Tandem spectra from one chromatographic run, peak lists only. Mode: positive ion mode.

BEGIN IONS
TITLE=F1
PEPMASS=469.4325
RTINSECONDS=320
469.433 46
143.135 11
142.133 100
100.080 27
END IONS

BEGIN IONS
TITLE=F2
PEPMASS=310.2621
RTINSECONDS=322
248.952 5
230.945 8
190.942 16
188.944 48
172.973 6
172.929 23
170.933 90
154.961 12
154.918 26
153.922 7
152.920 100
136.947 37
100.972 5
74.894 13
END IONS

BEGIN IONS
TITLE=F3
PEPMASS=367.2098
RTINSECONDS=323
367.210 100
286.131 3
285.127 15
267.114 1
203.042 3
186.034 2
185.030 11
183.015 3
END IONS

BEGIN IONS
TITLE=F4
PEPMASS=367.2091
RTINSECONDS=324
367.210 100
365.196 1
286.132 3
285.128 18
267.120 1
203.041 2
186.034 1
185.029 15
183.013 3
170.930 1
155.058 1
152.923 1
136.948 1
83.052 1
END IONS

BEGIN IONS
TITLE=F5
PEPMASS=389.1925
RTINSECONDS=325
389.193 70
248.954 14
230.943 14
223.046 14
214.973 11
190.943 9
172.971 21
170.929 13
154.960 38
152.922 14
148.997 28
136.948 100
132.040 12
118.022 9
END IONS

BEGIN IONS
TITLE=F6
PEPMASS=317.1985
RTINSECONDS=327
253.176 3
240.971 5
198.975 26
180.962 82
162.950 100
157.073 3
102.940 4
84.926 29
END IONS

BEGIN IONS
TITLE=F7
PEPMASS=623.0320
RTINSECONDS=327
623.032 100
558.015 27
541.005 9
540.004 87
477.986 33
475.989 17
457.980 7
455.983 18
415.965 11
413.969 13
393.963 18
351.949 6
331.944 10
289.930 5
END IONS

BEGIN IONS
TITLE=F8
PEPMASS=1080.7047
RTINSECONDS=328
1080.702 38
824.515 6
729.472 7
728.468 21
727.466 53
586.386 3
355.232 9
354.229 44
345.208 3
307.190 8
257.172 6
225.149 15
224.146 100
148.087 12
END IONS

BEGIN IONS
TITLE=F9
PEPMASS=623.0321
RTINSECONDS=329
623.031 100
558.015 26
541.006 9
540.004 83
477.985 31
475.989 20
457.976 5
455.983 18
415.965 12
413.971 14
393.963 15
351.951 8
331.944 10
289.930 6
END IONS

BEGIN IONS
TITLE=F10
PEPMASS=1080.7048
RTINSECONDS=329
1080.703 38
824.517 6
729.475 7
728.469 29
727.466 62
355.232 9
354.229 47
345.207 5
307.189 11
257.171 8
225.151 15
224.147 100
195.092 6
148.087 17
END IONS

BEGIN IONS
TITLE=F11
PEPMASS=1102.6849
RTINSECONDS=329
1102.685 100
1011.635 1
928.586 1
927.576 2
896.571 1
895.550 1
808.371 1
749.458 1
712.462 1
341.199 1
301.129 1
END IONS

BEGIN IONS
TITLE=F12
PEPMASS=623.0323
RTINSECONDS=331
623.032 100
558.016 28
541.007 10
540.004 90
477.986 31
475.990 19
457.977 5
455.982 16
415.967 13
413.969 13
393.964 17
351.950 7
331.944 10
289.930 5
END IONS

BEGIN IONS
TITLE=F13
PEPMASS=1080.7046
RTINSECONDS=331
1080.701 41
824.513 6
729.474 6
728.469 27
727.467 53
586.384 6
355.233 8
354.230 42
345.209 5
307.189 6
257.170 5
225.150 13
224.146 100
148.087 13
END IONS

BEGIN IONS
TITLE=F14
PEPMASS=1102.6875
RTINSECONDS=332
1102.685 100
1035.497 1
927.577 2
895.572 2
728.940 1
722.439 1
712.486 1
359.219 1
END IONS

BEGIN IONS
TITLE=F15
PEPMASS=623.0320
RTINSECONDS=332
623.032 100
558.015 28
541.005 10
540.004 85
477.985 32
475.990 18
457.978 6
455.981 19
415.966 12
413.971 12
393.963 19
351.951 7
331.943 10
289.928 5
END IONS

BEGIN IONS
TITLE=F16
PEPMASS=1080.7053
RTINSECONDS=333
1080.703 39
825.525 4
729.465 7
728.472 31
727.467 63
518.319 4
355.233 9
354.229 53
322.204 4
307.189 9
257.171 9
225.150 13
224.147 100
148.087 14
END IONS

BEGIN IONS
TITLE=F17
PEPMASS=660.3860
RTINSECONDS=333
317.167 4
316.168 24
315.162 100
238.116 4
237.111 25
160.059 4
159.057 18
END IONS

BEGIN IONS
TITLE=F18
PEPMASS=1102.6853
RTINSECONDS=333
1102.684 100
712.457 2
679.874 2
375.168 2
END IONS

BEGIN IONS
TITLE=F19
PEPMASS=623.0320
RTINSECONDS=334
623.031 100
558.015 31
541.006 9
540.004 100
477.986 35
475.990 21
457.977 6
455.982 19
415.966 13
413.971 14
393.963 18
351.951 7
331.944 12
289.930 6
END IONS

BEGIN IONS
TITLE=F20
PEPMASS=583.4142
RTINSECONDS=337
583.416 43
492.351 40
491.349 100
221.135 39
209.111 21
203.123 18
165.068 23
159.092 27
157.076 29
147.091 20
145.077 17
133.072 16
121.071 25
119.058 24
END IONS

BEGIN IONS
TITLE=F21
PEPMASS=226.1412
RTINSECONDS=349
226.141 80
188.949 4
180.962 4
170.074 15
154.999 6
136.986 3
135.072 10
134.069 100
119.971 3
118.970 4
106.035 4
93.024 6
92.016 3
84.925 5
END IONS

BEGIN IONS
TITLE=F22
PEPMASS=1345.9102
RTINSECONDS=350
655.445 49
637.431 31
619.423 18
605.402 21
587.396 32
569.386 17
555.367 17
537.351 15
391.237 16
351.209 15
269.122 33
263.186 35
251.113 17
223.151 100
END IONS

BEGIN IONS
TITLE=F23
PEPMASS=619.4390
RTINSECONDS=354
619.439 75
558.013 29
541.004 10
540.004 100
477.985 33
475.990 17
457.977 6
455.983 17
415.965 13
413.970 10
393.963 19
351.951 8
331.943 9
289.931 6
END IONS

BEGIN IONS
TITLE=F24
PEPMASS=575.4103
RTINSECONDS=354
575.411 100
573.355 68
END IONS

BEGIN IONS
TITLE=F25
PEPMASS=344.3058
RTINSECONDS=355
327.299 6
326.295 21
284.253 8
283.249 59
270.124 3
224.925 4
188.900 6
107.061 6
106.055 100
88.042 39
85.065 5
83.051 5
81.037 4
78.988 4
END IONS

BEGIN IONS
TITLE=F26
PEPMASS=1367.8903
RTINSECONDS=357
1367.890 100
1365.877 1
695.430 1
692.920 1
692.430 1
651.408 1
605.412 1
587.385 1
495.328 1
271.151 1
263.185 1
223.152 1
221.130 1
140.041 1
END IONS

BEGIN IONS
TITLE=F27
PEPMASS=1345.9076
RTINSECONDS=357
656.444 21
655.442 82
637.431 44
619.421 23
605.405 51
587.393 62
555.364 26
423.271 21
391.241 28
373.229 20
333.195 36
269.124 57
263.186 61
223.152 100
END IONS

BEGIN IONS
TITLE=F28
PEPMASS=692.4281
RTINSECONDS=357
692.426 100
675.374 10
667.910 12
550.302 13
413.216 11
383.130 19
369.183 14
356.200 9
351.169 9
282.154 12
267.217 15
223.149 12
183.116 19
149.107 10
END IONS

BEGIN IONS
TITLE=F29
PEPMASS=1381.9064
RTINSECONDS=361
1381.901 100
1379.906 6
1377.854 4
609.414 4
395.250 5
333.194 4
313.218 4
245.169 4
113.027 4
END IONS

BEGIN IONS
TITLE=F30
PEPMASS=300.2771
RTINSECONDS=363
284.255 17
283.251 84
282.266 100
198.974 7
180.963 17
162.951 31
109.069 6
102.940 5
95.053 16
85.067 10
84.925 15
81.036 9
71.049 7
62.021 5
END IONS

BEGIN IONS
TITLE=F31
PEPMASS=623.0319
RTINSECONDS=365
623.032 100
558.014 25
541.006 9
540.004 79
477.986 30
475.989 16
455.982 15
415.965 10
413.971 13
393.963 17
351.951 6
331.943 9
322.260 25
289.931 5
END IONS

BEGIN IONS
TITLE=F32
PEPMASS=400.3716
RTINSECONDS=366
357.215 4
322.256 8
321.231 7
300.279 4
240.090 5
239.092 8
209.117 4
168.910 8
161.036 100
143.059 5
133.038 10
121.073 4
105.038 7
95.053 10
END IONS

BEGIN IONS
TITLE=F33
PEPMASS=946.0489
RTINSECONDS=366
322.264 16
250.083 10
249.170 9
249.081 57
223.153 10
199.041 16
185.023 79
181.098 7
158.029 9
157.025 100
129.024 10
116.987 12
101.028 10
96.995 43
END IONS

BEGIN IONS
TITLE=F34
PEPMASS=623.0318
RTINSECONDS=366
623.032 100
558.015 26
541.008 8
540.005 83
477.986 31
475.990 19
457.976 4
455.981 14
415.965 12
413.970 10
393.963 20
351.952 7
331.943 12
289.929 4
END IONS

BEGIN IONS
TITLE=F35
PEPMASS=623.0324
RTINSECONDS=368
623.031 100
558.016 32
541.006 8
540.004 86
477.985 34
475.990 19
457.979 6
455.983 18
415.966 12
413.969 14
393.965 19
351.951 9
331.943 9
289.929 7
END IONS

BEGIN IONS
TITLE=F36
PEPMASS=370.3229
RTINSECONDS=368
370.321 15
352.311 19
310.268 8
309.266 41
284.995 14
266.986 10
152.919 11
147.093 8
119.056 10
107.054 11
106.056 100
88.041 38
83.051 11
81.033 8
END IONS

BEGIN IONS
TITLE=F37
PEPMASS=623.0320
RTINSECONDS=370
623.031 100
558.016 25
541.009 9
540.004 85
477.984 32
475.989 16
457.979 5
455.983 16
415.965 10
413.971 11
393.963 18
351.951 8
331.943 10
289.930 6
END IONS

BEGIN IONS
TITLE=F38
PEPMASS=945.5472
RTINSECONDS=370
250.086 7
249.081 82
223.154 11
203.070 6
199.040 15
186.026 10
185.023 94
183.114 6
161.058 12
157.026 100
155.082 8
131.007 8
116.989 12
96.996 60
END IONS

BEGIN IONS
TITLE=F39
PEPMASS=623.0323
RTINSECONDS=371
623.032 100
558.015 30
541.006 10
540.003 94
477.985 34
475.989 21
457.979 7
455.981 19
415.965 11
413.971 13
393.963 20
351.949 6
331.943 11
289.929 6
END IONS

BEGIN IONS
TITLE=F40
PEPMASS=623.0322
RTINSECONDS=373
623.032 100
558.014 30
541.008 11
540.004 93
477.984 38
475.989 20
457.978 6
455.984 17
415.967 11
413.969 11
393.964 20
351.952 8
331.943 10
289.931 6
END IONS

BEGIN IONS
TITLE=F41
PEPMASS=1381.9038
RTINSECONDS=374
1381.910 100
1379.902 8
848.563 2
709.461 3
587.391 3
495.332 2
351.299 2
317.166 2
269.127 3
263.186 4
223.154 4
191.124 3
183.116 2
139.087 2
END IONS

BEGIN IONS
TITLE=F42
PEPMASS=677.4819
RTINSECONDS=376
677.484 100
350.289 3
349.283 12
348.276 13
237.100 3
223.150 8
183.116 4
171.095 3
147.090 5
135.091 3
129.027 4
109.071 3
96.995 4
95.052 3
END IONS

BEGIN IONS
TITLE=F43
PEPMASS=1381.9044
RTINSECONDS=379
1381.907 100
1379.889 1
1097.668 1
709.460 1
END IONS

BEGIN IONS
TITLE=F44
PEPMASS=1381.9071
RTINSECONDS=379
1381.907 100
709.452 1
695.435 1
495.326 1
END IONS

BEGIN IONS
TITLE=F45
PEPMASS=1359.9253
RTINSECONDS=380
687.471 27
669.459 21
637.431 35
619.420 46
605.404 37
587.394 53
569.383 32
555.366 25
373.229 27
333.196 33
269.124 48
267.217 31
263.186 69
223.151 100
END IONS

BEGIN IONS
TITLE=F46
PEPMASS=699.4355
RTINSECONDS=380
699.435 100
693.393 10
690.434 10
675.377 8
557.310 16
397.146 15
395.204 10
383.131 21
369.187 11
356.196 9
337.159 9
282.153 10
223.151 9
183.117 26
END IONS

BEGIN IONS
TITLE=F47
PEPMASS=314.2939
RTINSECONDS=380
303.174 8
297.269 24
296.282 48
238.114 6
237.111 7
161.072 6
160.060 9
159.094 7
159.057 100
131.059 9
116.032 8
109.071 12
95.054 15
91.021 6
END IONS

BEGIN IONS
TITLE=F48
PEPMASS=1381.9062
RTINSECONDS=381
1381.906 100
1379.893 1
709.454 1
699.943 1
699.438 1
695.435 1
495.326 1
END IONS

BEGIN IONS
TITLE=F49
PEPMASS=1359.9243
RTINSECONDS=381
687.469 21
637.432 35
619.420 41
605.406 35
587.393 54
569.381 30
555.366 27
373.230 23
333.196 22
269.124 46
267.218 26
263.186 70
251.113 22
223.151 100
END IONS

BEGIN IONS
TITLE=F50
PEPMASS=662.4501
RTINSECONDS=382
662.459 8
660.483 30
659.485 100
659.355 5
658.486 11
348.274 10
336.275 5
315.180 5
269.132 7
263.180 7
223.150 21
206.132 7
187.128 6
179.121 6
END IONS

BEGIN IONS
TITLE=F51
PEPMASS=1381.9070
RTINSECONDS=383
1381.906 100
1379.898 1
1099.686 1
1098.684 1
1097.670 1
710.456 1
709.456 1
700.435 1
496.333 1
495.323 1
223.157 1
97.032 1
END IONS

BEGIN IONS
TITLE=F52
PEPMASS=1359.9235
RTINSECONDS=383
655.447 17
637.433 30
619.420 33
605.407 28
587.393 49
569.380 23
555.368 20
333.195 25
277.132 17
269.124 20
267.219 26
263.185 54
251.113 17
223.151 100
END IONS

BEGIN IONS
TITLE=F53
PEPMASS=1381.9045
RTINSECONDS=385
1381.906 100
1379.899 2
699.932 1
699.430 1
496.325 1
392.287 1
289.198 1
266.202 1
263.184 1
245.175 1
223.152 1
183.117 2
173.108 1
157.025 1
END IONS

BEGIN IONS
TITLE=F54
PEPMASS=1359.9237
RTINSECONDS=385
637.431 18
620.424 19
619.423 26
587.391 26
569.383 25
405.259 17
365.224 17
351.281 19
333.194 21
269.123 23
267.218 19
263.185 52
223.151 100
183.117 24
END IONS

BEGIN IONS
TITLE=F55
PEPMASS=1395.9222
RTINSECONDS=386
1395.922 100
710.458 1
709.448 1
END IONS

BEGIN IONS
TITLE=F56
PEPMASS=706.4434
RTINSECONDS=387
706.443 100
461.255 13
397.147 34
395.202 15
363.201 14
351.175 12
337.160 15
282.151 15
263.189 13
256.135 12
223.152 34
183.116 37
149.109 13
125.068 12
END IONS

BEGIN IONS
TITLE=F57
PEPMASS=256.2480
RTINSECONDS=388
256.248 100
200.181 1
172.146 1
158.130 2
144.112 2
130.094 2
116.078 5
102.060 12
95.053 1
88.042 13
83.051 1
81.036 1
74.024 2
71.049 1
END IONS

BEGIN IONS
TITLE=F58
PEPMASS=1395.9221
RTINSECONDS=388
1395.923 100
1393.913 2
1392.913 1
1391.909 2
1113.658 1
1111.700 1
710.450 1
709.448 1
495.326 1
223.151 1
END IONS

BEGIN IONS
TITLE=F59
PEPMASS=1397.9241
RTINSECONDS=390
1397.917 100
1395.920 54
END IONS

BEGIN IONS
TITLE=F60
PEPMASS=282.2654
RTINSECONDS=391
282.265 100
240.250 16
180.961 10
162.952 10
149.107 8
135.089 8
114.061 19
107.056 8
100.046 9
97.068 10
95.053 9
84.924 8
83.052 8
69.033 8
END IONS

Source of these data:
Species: Rivulariaceae (cyanobacteria)
Instrument: maXis
Preparation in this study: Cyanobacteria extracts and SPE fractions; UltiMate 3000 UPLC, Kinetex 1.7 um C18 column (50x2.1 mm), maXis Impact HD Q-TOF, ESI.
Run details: method: C18 reversed phase LC-MS/MS, maXis Q-TOF, ESI
Dataset: Cyanobacteria extracts and fractions - LC-MSMS
